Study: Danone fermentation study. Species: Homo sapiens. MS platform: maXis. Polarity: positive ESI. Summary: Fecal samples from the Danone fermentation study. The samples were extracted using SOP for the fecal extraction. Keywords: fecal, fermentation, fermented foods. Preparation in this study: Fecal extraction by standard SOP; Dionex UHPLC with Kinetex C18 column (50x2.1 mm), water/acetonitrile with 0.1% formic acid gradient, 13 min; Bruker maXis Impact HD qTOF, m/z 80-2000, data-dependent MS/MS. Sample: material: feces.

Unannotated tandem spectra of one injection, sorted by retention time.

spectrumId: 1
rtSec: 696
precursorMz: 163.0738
Mass         Intensity
=========================
102.9677     34
105.0322     497
115.0306     41
117.9799     108
122.0605     41
126.9708     47
140.0239     95
140.9762     50
147.0806     60
153.9555     52
160.0747     54
163.0736     999

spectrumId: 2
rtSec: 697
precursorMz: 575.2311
Mass         Intensity
=========================
149.0592     113
203.0107     82
233.0795     127
257.0741     71
261.1115     536
336.2618     102
337.1049     999
338.1076     138
355.3875     85
365.1367     522
366.1370     113
367.1382     166
410.8493     82
464.4106     150
481.4759     82
494.8993     79
495.7314     90
498.8056     73
509.3221     96
523.8539     82
541.1267     79
546.7080     73

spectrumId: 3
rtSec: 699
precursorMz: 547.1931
Mass         Intensity
=========================
105.0337     33
133.9767     38
161.0169     34
225.9212     36
233.0778     169
299.9343     33
327.7615     37
337.1046     999
338.1065     200
355.8267     27
384.7498     27
392.1704     27
404.9090     30
450.0771     27
455.7783     34
486.8426     29
492.6006     45
497.4737     26
502.3800     53
516.0850     30
526.5005     25
528.9855     34

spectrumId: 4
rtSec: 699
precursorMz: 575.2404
Mass         Intensity
=========================
77.0375      53
84.9634      58
254.0065     82
256.0141     65
261.1123     276
262.1093     113
265.1428     62
279.0822     50
297.0452     50
337.1030     999
338.1115     120
351.7493     60
364.8114     60
365.1360     591
366.1528     79
399.9589     58
416.2662     82
428.9957     53
443.1920     58
504.7118     72
540.8470     50
569.1443     55

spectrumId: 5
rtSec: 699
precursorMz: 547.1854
Mass         Intensity
=========================
117.9582     37
133.9423     37
133.9678     45
233.0775     209
234.0778     72
337.1049     999
338.1040     411
339.1223     35
399.0728     42
401.8508     40
442.8023     35
445.9186     37
446.8005     41
452.7824     36
470.0827     40
475.9301     41
478.9659     36
500.8997     37
505.3664     41
527.0081     66
527.5079     55
527.7403     42

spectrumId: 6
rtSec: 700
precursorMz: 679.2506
Mass         Intensity
=========================
142.0520     49
163.0707     45
317.0594     47
337.1030     466
338.1159     190
365.1348     999
366.1387     203
399.0870     45
426.4062     47
437.0530     58
470.0109     62
528.4725     51
542.8939     53
563.8991     83
564.3400     47
565.1692     51
566.3045     53
584.2697     51
598.5054     47
604.0952     68
624.3331     71
628.7571     49

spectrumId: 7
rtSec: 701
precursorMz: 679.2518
Mass         Intensity
=========================
162.8080     55
188.8945     32
285.0266     30
330.8202     49
337.1014     549
338.1106     76
362.8752     66
365.0717     45
365.1343     999
366.1046     36
366.1387     270
395.2911     61
422.0183     32
466.0124     38
487.7248     38
496.9250     47
539.7028     42
545.6190     57
550.9827     38
601.2236     42
604.9232     34
668.9332     70

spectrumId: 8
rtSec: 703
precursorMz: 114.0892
Mass         Intensity
=========================
90.9478      999
100.9420     141
102.9496     67
108.9600     227
114.0917     338

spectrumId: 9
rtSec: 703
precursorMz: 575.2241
Mass         Intensity
=========================
105.0310     62
150.1330     50
261.1127     206
262.1166     53
270.8183     43
305.8614     80
336.0187     50
337.1039     999
338.1078     146
339.8806     48
362.9830     66
365.1326     761
366.1333     91
379.4348     78
414.6802     62
438.7954     46
476.3161     48
480.9117     50
497.3863     75
505.0715     53
514.8273     66
528.7030     46

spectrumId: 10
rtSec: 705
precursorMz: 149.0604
Mass         Intensity
=========================
95.0473      11
105.0335     263
119.0750     15
126.9715     15
130.0934     11
131.0707     8
135.1036     19
138.9807     14
149.0592     999

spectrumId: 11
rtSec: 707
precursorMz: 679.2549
Mass         Intensity
=========================
278.9679     49
337.1087     474
338.1072     238
339.1194     45
344.1372     47
365.1310     999
366.1428     211
375.0521     45
378.9892     78
412.8003     45
453.4700     73
474.9922     76
510.9470     49
514.6750     49
514.8979     45
530.6937     62
552.4663     47
554.6466     45
583.1349     65
631.4292     76
637.5574     53
676.5143     87

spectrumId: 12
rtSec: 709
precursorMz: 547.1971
Mass         Intensity
=========================
133.9637     41
151.9822     25
170.0526     38
233.0814     218
234.0799     44
254.9651     26
261.1010     32
296.8835     30
321.8863     29
336.8108     25
337.0516     38
337.1031     999
338.1060     326
339.1135     39
418.3376     25
422.0975     36
430.9549     26
436.0998     29
451.0452     26
455.7907     33
474.4994     30
528.0043     26

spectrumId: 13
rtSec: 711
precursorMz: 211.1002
Mass         Intensity
=========================
77.0416      17
84.9625      13
85.0652      22
102.9734     23
105.0337     399
106.0325     21
123.0469     29
132.1371     24
135.0825     23
142.9718     12
143.9944     22
149.0588     999
150.0628     106
151.1253     11
152.1186     20
153.0910     17
162.0119     20
188.9250     30
193.0874     13
204.9721     27
211.0966     28

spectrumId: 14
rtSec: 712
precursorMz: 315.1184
Mass         Intensity
=========================
105.0330     120
149.0307     17
149.0588     999
150.0344     12
150.0625     117
237.9872     12
244.0450     10
250.8902     10
269.0151     10
269.8545     10

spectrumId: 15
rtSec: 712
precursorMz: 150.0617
Mass         Intensity
=========================
105.0346     999
119.0707     55
132.0033     80
132.9709     55
135.1057     572
138.9765     69
141.9567     44
150.0618     487

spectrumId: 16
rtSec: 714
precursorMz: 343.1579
Mass         Intensity
=========================
105.0322     114
106.0349     36
131.9303     45
149.9934     31
163.0753     999
164.0772     138
197.0084     28
211.1012     31
227.1272     24
233.0085     38
246.0394     34
259.8509     28
262.9615     32
266.0046     28
283.0220     34
290.8590     41
304.2963     53
315.0493     42
320.9991     43
330.7945     30
341.0993     41
341.2397     34

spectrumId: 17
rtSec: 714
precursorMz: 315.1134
Mass         Intensity
=========================
105.0346     129
106.0361     11
149.0595     999
150.0625     108
151.0630     13
163.1121     12
179.0017     15
252.9277     18
268.8339     11
288.8987     12

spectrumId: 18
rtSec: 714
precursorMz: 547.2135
Mass         Intensity
=========================
150.9825     22
233.0779     120
241.0346     28
330.7797     21
337.1044     999
337.9486     16
338.1067     138
339.1053     51
365.0354     17
375.8680     24
398.0865     23
413.7783     19
417.0872     23
482.4126     18
494.4064     37
500.7777     30
516.9080     16
525.9953     18
526.5118     25
527.0217     23
529.2853     27
537.9999     18

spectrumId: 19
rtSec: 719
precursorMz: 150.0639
Mass         Intensity
=========================
95.0532      171
105.0336     999
106.0361     183
122.0182     214
132.0058     369
133.0052     105
134.0954     155
135.1029     299
139.0100     124
141.0916     93
144.9821     132

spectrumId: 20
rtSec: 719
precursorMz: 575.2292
Mass         Intensity
=========================
171.9818     61
194.0338     71
261.1074     415
262.0272     59
262.1137     117
306.1735     64
337.1049     999
338.1159     94
356.9494     56
360.7487     66
365.1365     818
366.1235     125
389.0124     66
423.9699     84
428.0587     54
429.3993     94
466.9406     56
481.7054     66
519.8441     99
529.7725     66
529.8858     71
568.6832     82

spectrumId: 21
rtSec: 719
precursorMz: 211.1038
Mass         Intensity
=========================
95.0466      16
105.0327     344
106.0367     21
121.0253     18
130.0838     41
135.0993     21
136.1105     24
141.0903     19
149.0181     23
149.0599     999
150.0607     108
157.9689     24
175.0943     19
176.9716     18
183.1430     16
186.9549     17
187.9608     19
193.1087     16
193.9276     26
199.1259     16
200.0148     21
204.9724     20

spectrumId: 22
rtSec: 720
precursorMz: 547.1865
Mass         Intensity
=========================
105.0306     29
115.9613     28
191.0682     31
233.0769     150
234.0787     26
237.9212     28
261.2227     36
283.0258     31
307.0765     36
335.6835     31
337.1054     999
338.1099     181
339.1053     56
358.8281     28
373.9847     28
400.0813     29
430.9821     28
432.8500     27
453.9442     31
465.0240     36
481.0708     28
507.0200     30

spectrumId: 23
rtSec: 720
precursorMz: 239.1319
Mass         Intensity
=========================
105.0347     445
107.0170     100
113.9632     72
125.0986     106
129.9819     68
150.9852     109
152.9811     78
163.0734     999
164.0816     96
172.9946     53
188.0239     72
188.0546     62
193.1570     75
210.9993     65
211.9411     93
214.9948     84
220.8908     62
232.9837     59
233.0299     72
239.1318     68

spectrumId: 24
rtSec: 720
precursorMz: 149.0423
Mass         Intensity
=========================
79.0505      68
105.0328     999
134.0939     60
135.1039     89

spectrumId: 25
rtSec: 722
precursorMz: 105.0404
Mass         Intensity
=========================
77.0385      481
91.9589      259
95.0498      999

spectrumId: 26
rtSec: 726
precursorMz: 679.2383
Mass         Intensity
=========================
206.9326     55
337.0613     51
337.1056     561
338.1094     128
339.1093     46
364.1445     55
365.1329     999
366.1375     486
372.2039     40
383.2242     49
469.9945     53
470.0312     40
493.8277     40
541.6491     46
552.3386     51
567.8975     51
585.0715     42
593.6892     40
607.7107     46
636.7337     40
638.1839     53
664.4186     51

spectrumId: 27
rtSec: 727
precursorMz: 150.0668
Mass         Intensity
=========================
90.9037      80
95.0483      71
105.0335     999
106.0267     55
108.9149     71
122.0152     141
133.0551     77
135.1036     138
136.1073     105
140.9543     49
147.0000     58

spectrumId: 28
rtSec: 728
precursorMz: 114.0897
Mass         Intensity
=========================
90.9471      999
91.9492      78
109.9735     66

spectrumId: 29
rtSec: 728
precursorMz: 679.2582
Mass         Intensity
=========================
337.1078     430
338.0298     35
338.1050     102
365.1362     999
365.8461     28
366.1351     299
367.1358     51
425.9464     31
467.0047     31
472.9598     35
484.3158     32
491.5041     43
556.4189     47
574.4572     32
579.7698     34
581.0912     35
586.3302     34
597.1382     50
597.2491     36
605.7056     43
610.8026     30
634.0846     30

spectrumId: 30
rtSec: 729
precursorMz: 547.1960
Mass         Intensity
=========================
133.9725     30
149.0582     25
159.1163     28
170.9457     30
233.0799     149
234.0842     38
236.0809     28
304.9825     30
318.9444     24
337.1031     999
338.1070     199
339.1185     29
364.8630     27
405.0090     26
412.8403     27
420.8791     33
437.9139     26
439.3788     25
442.9360     34
487.3622     23
501.7730     23
526.9952     38

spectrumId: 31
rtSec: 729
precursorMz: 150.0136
Mass         Intensity
=========================
105.0331     999
106.0366     39
122.0176     33
132.0072     79
135.1025     79
136.0978     60
136.1245     64
150.0112     141

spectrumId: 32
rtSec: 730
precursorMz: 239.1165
Mass         Intensity
=========================
105.0333     890
105.0639     109
117.0894     87
118.9444     84
127.0745     84
146.9867     69
163.0480     56
163.0757     999
164.0771     178
165.9852     78
205.9403     84
211.9403     122
215.0192     153
216.9854     66
226.9432     50

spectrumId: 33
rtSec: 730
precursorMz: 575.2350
Mass         Intensity
=========================
105.0301     78
261.1116     445
262.0805     67
262.1107     73
262.8415     90
263.1148     148
265.1636     92
284.0337     112
311.9198     70
335.0610     78
337.0624     95
337.1022     915
338.1100     98
339.1024     67
362.9886     70
365.1349     999
366.1293     92
367.1407     160
489.9804     70
511.7294     90
512.7928     73
539.9899     73

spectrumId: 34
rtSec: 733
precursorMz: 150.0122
Mass         Intensity
=========================
77.0397      46
95.0495      36
100.9337     55
105.0335     999
106.0364     50
106.9490     71
122.0189     59
132.0063     59
134.0954     55
135.1008     87
135.9669     43
136.1053     48
150.0137     105

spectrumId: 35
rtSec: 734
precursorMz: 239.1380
Mass         Intensity
=========================
91.0589      55
105.0341     517
109.0988     58
117.0908     191
127.0736     53
133.9804     53
149.0579     58
150.9837     60
160.9825     53
163.0304     43
163.0742     999
164.0787     58
178.9470     55
188.9241     45
194.0989     98
216.0520     53
218.9243     73
237.1524     40
237.1827     43

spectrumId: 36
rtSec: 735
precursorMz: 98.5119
Mass         Intensity
=========================
74.9557      168
86.0076      148
87.0046      999
90.9425      129
95.0111      153
96.0084      796
96.9995      183

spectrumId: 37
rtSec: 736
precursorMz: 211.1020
Mass         Intensity
=========================
83.0877      27
88.9505      17
105.0325     368
128.9851     20
136.9329     17
148.8961     21
149.0579     999
150.0645     142
163.9575     22
164.9606     21
184.0037     22
188.9677     23
197.9351     19
198.0125     20
202.9724     20

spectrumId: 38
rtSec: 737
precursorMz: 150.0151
Mass         Intensity
=========================
105.0330     999
116.9495     133
134.0963     73
135.1043     340
150.0132     125

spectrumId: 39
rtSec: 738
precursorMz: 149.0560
Mass         Intensity
=========================
95.0521      22
98.9921      15
105.0335     103
106.0361     10
106.8534     10
128.0173     19
130.0070     9
132.0058     39
135.1027     20
136.1811     9
149.0590     999

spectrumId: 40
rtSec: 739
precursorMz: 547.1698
Mass         Intensity
=========================
140.9623     34
230.9403     29
233.0803     185
234.0846     22
270.0228     28
282.9892     35
308.8529     33
311.0542     22
311.2303     38
326.9043     31
337.1031     999
338.1047     173
340.3581     25
345.9677     23
365.0299     24
401.7648     25
422.4084     25
429.0262     23
433.5163     38
446.0249     33
486.4772     30
526.0093     28

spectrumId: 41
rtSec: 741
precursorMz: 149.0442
Mass         Intensity
=========================
77.0384      230
84.9580      49
99.0012      97
104.0078     89
105.0346     999
106.0386     46
122.0186     123
130.0077     100
135.0916     43
140.9455     61
146.9693     49

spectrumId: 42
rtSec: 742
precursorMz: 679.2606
Mass         Intensity
=========================
227.1017     33
253.0113     35
292.7731     65
301.7016     68
334.1076     61
337.1039     901
338.1050     103
339.1264     55
365.0870     37
365.1350     999
366.1375     212
436.9121     48
458.7459     55
498.8732     42
503.5688     48
510.9535     35
515.7981     53
522.9149     74
612.7538     63
617.7770     35
635.9056     35
639.9935     37

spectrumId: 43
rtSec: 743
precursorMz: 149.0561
Mass         Intensity
=========================
88.0163      25
103.0443     17
105.0333     300
106.9916     14
113.9645     47
149.0591     999

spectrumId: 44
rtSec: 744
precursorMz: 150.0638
Mass         Intensity
=========================
104.0070     70
105.0352     999
106.0338     228
109.0627     63
120.0786     77
134.0952     70
135.9804     81
144.9804     119
146.0256     77
148.1159     95
150.0633     652

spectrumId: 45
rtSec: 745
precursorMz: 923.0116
Mass         Intensity
=========================
175.9882     45
229.9176     49
247.9317     105
250.9130     50
256.9670     45
299.9315     56
319.9331     46
321.9262     93
341.9403     45
431.9422     50
433.9452     111
451.9522     61
453.9539     62
563.9768     41
565.9509     43
657.9752     43
675.9821     53
677.9769     258
678.9604     49
789.9902     485
790.9953     79
923.0125     999

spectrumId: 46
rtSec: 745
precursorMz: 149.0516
Mass         Intensity
=========================
105.0334     999
106.0215     78
107.0818     57
120.0388     132
132.0056     93

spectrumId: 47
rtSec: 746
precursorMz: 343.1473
Mass         Intensity
=========================
105.0331     311
133.0295     25
163.0757     999
164.0798     178
185.0006     38
207.0035     30
211.0440     38
215.0236     43
226.8686     23
233.0862     34
239.0005     26
261.0039     25
282.8297     23
283.0209     33
285.0708     27
289.1173     38
295.0281     23
301.8605     27
308.8397     27
317.9602     32
319.1492     41
331.8510     29

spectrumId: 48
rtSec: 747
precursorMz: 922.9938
Mass         Intensity
=========================
185.9487     80
229.9206     87
238.9477     75
245.9367     158
247.9335     214
250.9132     120
321.9293     230
339.9421     136
341.9370     80
342.9199     95
433.9491     177
453.9476     177
543.9611     130
545.9697     87
563.9608     136
565.9622     491
657.9883     109
677.9789     999
678.9830     103
769.9815     80
789.9927     915
790.9915     195

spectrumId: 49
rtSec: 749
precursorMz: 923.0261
Mass         Intensity
=========================
229.9226     89
245.9371     60
247.9312     221
250.9119     78
254.9727     51
268.9261     53
319.9360     82
321.9325     73
339.9418     67
433.9420     128
453.9471     91
454.9341     71
545.9553     57
563.9688     53
565.9639     105
657.9756     45
675.9858     53
677.9748     466
678.9725     79
789.9912     537
790.9979     108
923.0176     999

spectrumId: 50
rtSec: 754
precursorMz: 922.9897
Mass         Intensity
=========================
185.9487     86
229.9217     182
245.9405     88
246.9278     88
247.9326     366
250.9164     95
266.9261     115
299.9264     97
319.9334     193
321.9303     210
342.9160     123
433.9459     114
453.9406     92
543.9672     90
565.9626     304
657.9768     90
675.9720     89
677.9731     659
678.9846     122
770.0186     103
789.9936     999
790.9868     321

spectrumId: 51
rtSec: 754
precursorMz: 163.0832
Mass         Intensity
=========================
83.0139      183
95.0460      229
105.0326     999
117.0503     202
117.9775     147
118.0649     147
127.9725     165

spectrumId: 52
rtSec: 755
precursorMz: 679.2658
Mass         Intensity
=========================
283.1609     31
325.8276     24
337.0630     58
337.1093     410
338.1053     69
340.0774     38
364.9229     40
365.1365     999
366.1404     263
427.0385     31
439.0156     32
451.9915     35
468.9291     49
494.0952     24
515.6227     32
544.9138     32
552.8598     24
554.4033     31
578.6063     27
589.9298     49
611.0113     38
644.4860     27

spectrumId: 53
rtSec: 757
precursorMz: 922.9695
Mass         Intensity
=========================
229.9313     66
245.9388     66
247.9316     308
250.9167     68
317.9406     97
319.9344     175
321.9275     298
322.9303     77
337.9442     56
340.9177     74
341.9331     64
431.9461     95
433.9388     130
453.9441     164
545.9653     69
565.9622     318
635.9858     68
657.9684     63
677.9744     640
678.9738     147
789.9883     999
790.9958     110

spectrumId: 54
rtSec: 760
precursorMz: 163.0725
Mass         Intensity
=========================
84.9571      31
95.0482      47
96.0989      76
105.0328     678
129.9673     37
139.9602     31
146.0431     34
163.0751     999

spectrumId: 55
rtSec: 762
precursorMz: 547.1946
Mass         Intensity
=========================
195.0086     25
229.9147     24
233.0597     46
233.0816     111
274.0118     25
337.1043     999
338.0269     24
338.1072     259
339.1251     49
340.0414     32
349.9360     24
369.0519     41
380.8525     24
401.9377     30
427.1595     24
443.8058     30
452.2802     35
458.9290     33
483.9910     28
511.1058     27
527.9788     27
536.9888     34

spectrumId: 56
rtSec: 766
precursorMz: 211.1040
Mass         Intensity
=========================
94.0723      25
105.0325     270
109.0647     27
123.0843     24
143.9959     28
145.9805     16
147.1193     23
149.0047     16
149.0294     30
149.0596     999
150.0612     133
168.0907     23
170.0744     34
176.9739     36
186.9726     29
197.0177     26
205.0112     23

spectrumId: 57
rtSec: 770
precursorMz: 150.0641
Mass         Intensity
=========================
77.0374      122
84.9583      57
104.0073     60
105.0336     758
106.0325     85
117.9433     68
122.0205     79
135.1010     62
150.0621     999

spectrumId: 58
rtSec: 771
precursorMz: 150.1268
Mass         Intensity
=========================
77.0238      58
77.0394      56
99.0057      64
104.0088     44
105.0343     999
106.0398     48
118.0097     78
122.0194     86
123.0248     48
132.0029     68
135.0942     46
138.0492     54
147.0554     52
148.1225     32
150.1280     607

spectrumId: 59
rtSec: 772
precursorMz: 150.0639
Mass         Intensity
=========================
105.0336     999
106.0406     90
120.0823     64
122.0069     61
132.0041     86
134.0961     67
135.1027     202
148.1899     80
150.0628     657

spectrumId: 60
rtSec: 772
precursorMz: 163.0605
Mass         Intensity
=========================
105.0313     999
113.9662     270
134.0878     200
135.0869     220
139.9800     220
140.9665     160

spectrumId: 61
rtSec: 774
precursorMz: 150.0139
Mass         Intensity
=========================
77.0411      78
80.9938      86
84.9621      73
88.9488      92
95.0474      108
104.0070     68
105.0335     999
106.0382     94
107.0833     81
131.9765     43
132.0058     105
135.1070     213
139.9828     54

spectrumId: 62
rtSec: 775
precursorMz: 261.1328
Mass         Intensity
=========================
131.9296     999
175.9938     500
190.9643     709
196.0785     814
209.1605     578
215.0284     578

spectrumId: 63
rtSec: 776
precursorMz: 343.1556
Mass         Intensity
=========================
77.0400      41
105.0335     375
128.1687     47
163.0473     39
163.0741     999
164.0788     158
173.0950     33
177.0961     26
219.0116     29
228.9058     29
265.1353     33
283.9830     50
292.1443     38
300.0831     54
341.0629     65
341.1322     30
341.2576     42
